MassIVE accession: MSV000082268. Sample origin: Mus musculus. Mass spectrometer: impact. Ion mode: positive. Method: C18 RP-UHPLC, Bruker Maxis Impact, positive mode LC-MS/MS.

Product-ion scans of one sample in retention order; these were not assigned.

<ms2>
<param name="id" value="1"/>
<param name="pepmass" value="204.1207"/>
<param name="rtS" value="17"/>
<mz>84.0796 85.0274 86.0296 102.0897 144.0995 145.0471 204.1232</mz>
<intensity>48 999 43 150 188 76 54</intensity>
</ms2>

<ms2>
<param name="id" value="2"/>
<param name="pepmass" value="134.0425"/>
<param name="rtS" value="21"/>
<mz>82.0379 91.0511 92.0238 94.0372 110.0326 118.9178 119.0331 120.0158</mz>
<intensity>133 51 88 102 983 51 999 63</intensity>
</ms2>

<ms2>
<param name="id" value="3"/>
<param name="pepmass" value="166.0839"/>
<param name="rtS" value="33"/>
<mz>79.0526 91.0520 103.0528 104.0565 120.0784 121.0808</mz>
<intensity>58 65 771 57 999 103</intensity>
</ms2>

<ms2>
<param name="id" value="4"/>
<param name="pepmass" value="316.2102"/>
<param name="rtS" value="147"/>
<mz>81.0683 84.0795 95.0828 102.0893 103.0913 115.0368 123.1151 128.1058 316.2086</mz>
<intensity>99 73 57 999 64 137 400 153 198</intensity>
</ms2>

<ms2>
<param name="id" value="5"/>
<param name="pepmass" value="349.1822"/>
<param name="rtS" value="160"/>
<mz>136.0585 137.0471 289.1263 347.1282 349.1812</mz>
<intensity>260 47 95 336 999</intensity>
</ms2>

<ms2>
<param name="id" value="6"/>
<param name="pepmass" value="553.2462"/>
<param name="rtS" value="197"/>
<mz>437.2352 495.2395 496.2396 497.2484 553.2448</mz>
<intensity>13 168 43 19 999</intensity>
</ms2>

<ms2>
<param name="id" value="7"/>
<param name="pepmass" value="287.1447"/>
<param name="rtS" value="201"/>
<mz>215.1232 216.1292 287.1444</mz>
<intensity>601 70 999</intensity>
</ms2>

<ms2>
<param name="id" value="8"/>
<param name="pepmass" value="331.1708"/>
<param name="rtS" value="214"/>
<mz>215.1255 273.1641 274.1701 329.1565 331.1719</mz>
<intensity>15 162 21 21 999</intensity>
</ms2>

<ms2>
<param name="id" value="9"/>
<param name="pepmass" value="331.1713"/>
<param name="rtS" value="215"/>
<mz>273.1652 331.1715</mz>
<intensity>191 999</intensity>
</ms2>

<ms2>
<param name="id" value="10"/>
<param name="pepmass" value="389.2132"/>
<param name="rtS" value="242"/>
<mz>132.0442 273.1643 331.2082 332.2121 389.2133</mz>
<intensity>10 19 247 34 999</intensity>
</ms2>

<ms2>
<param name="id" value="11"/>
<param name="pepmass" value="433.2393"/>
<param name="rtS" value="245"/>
<mz>375.2310 433.2397</mz>
<intensity>204 999</intensity>
</ms2>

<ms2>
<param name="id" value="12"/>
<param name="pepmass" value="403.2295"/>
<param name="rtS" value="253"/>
<mz>115.9551 331.2076 332.2098 403.2292</mz>
<intensity>62 999 214 985</intensity>
</ms2>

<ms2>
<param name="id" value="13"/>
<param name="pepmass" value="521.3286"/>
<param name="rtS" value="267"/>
<mz>461.2684 519.2759 521.3295</mz>
<intensity>101 997 999</intensity>
</ms2>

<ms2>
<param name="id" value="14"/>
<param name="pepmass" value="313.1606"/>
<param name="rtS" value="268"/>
<mz>74.9289 186.9186 228.9098 248.9195 255.1528 271.1130 313.1600</mz>
<intensity>91 63 49 52 254 203 999</intensity>
</ms2>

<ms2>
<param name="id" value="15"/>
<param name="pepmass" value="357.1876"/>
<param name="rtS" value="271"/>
<mz>299.1803 300.1844 315.1437 355.2718 357.1864</mz>
<intensity>125 26 77 27 999</intensity>
</ms2>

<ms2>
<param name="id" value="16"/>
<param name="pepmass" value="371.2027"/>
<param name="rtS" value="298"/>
<mz>58.9619 247.9300 313.1967 314.1997 329.1541 371.2025</mz>
<intensity>44 29 219 41 123 999</intensity>
</ms2>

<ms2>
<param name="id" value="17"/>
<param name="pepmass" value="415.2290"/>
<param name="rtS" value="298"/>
<mz>295.1939 357.2242 373.1843 415.2284</mz>
<intensity>29 137 64 999</intensity>
</ms2>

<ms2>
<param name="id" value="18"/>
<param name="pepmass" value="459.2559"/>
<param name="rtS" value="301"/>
<mz>303.1420 401.2469 417.2061 459.2562</mz>
<intensity>44 171 45 999</intensity>
</ms2>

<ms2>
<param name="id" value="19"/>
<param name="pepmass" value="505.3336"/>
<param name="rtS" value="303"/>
<mz>445.2762 503.2817 505.3347</mz>
<intensity>139 999 821</intensity>
</ms2>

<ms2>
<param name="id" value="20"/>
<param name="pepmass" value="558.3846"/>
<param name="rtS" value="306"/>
<mz>117.0515 118.0525 505.3309</mz>
<intensity>999 123 586</intensity>
</ms2>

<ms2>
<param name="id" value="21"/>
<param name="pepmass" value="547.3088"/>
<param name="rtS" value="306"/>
<mz>489.3035 547.3083</mz>
<intensity>133 999</intensity>
</ms2>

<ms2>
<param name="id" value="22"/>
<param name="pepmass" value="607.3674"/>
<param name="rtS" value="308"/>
<mz>549.3545 604.3134 607.3688</mz>
<intensity>54 42 999</intensity>
</ms2>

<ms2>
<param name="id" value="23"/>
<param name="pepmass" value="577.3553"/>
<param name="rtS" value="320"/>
<mz>505.3342 506.3370 507.3374 577.3557</mz>
<intensity>364 91 17 999</intensity>
</ms2>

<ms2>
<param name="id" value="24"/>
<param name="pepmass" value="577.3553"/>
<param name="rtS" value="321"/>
<mz>505.3339 506.3347 577.3560</mz>
<intensity>393 64 999</intensity>
</ms2>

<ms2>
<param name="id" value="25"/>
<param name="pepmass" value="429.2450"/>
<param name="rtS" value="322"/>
<mz>329.1898 331.1689 371.2396 372.2437 387.1948 388.2067 429.2444</mz>
<intensity>17 17 282 60 80 17 999</intensity>
</ms2>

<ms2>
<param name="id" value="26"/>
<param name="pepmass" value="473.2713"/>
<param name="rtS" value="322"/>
<mz>415.2712 431.2282 473.2707</mz>
<intensity>164 40 999</intensity>
</ms2>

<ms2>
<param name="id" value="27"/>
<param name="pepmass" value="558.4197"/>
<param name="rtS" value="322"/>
<mz>117.0872 131.0674</mz>
<intensity>288 999</intensity>
</ms2>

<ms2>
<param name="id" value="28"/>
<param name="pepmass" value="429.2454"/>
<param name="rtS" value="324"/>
<mz>371.2416 387.1941 429.2438</mz>
<intensity>219 55 999</intensity>
</ms2>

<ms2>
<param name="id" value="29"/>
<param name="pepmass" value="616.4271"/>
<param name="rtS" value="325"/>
<mz>117.0533 117.0893 175.0980 333.9494 351.9615 391.9755 393.9664 413.9735 415.9677 447.2926 455.9844 457.9751 475.9911 477.9890 540.0043 558.0158 563.3794</mz>
<intensity>999 90 102 80 98 86 283 95 174 92 186 78 255 316 917 318 194</intensity>
</ms2>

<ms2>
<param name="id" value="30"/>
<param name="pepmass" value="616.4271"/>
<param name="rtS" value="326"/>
<mz>117.0534 311.9469 331.9537 351.9644 393.9690 413.9690 415.9719 455.9846 475.9938 477.9874 540.0068 558.0187 563.3798 602.0223</mz>
<intensity>686 146 187 119 325 164 112 269 221 540 999 290 149 114</intensity>
</ms2>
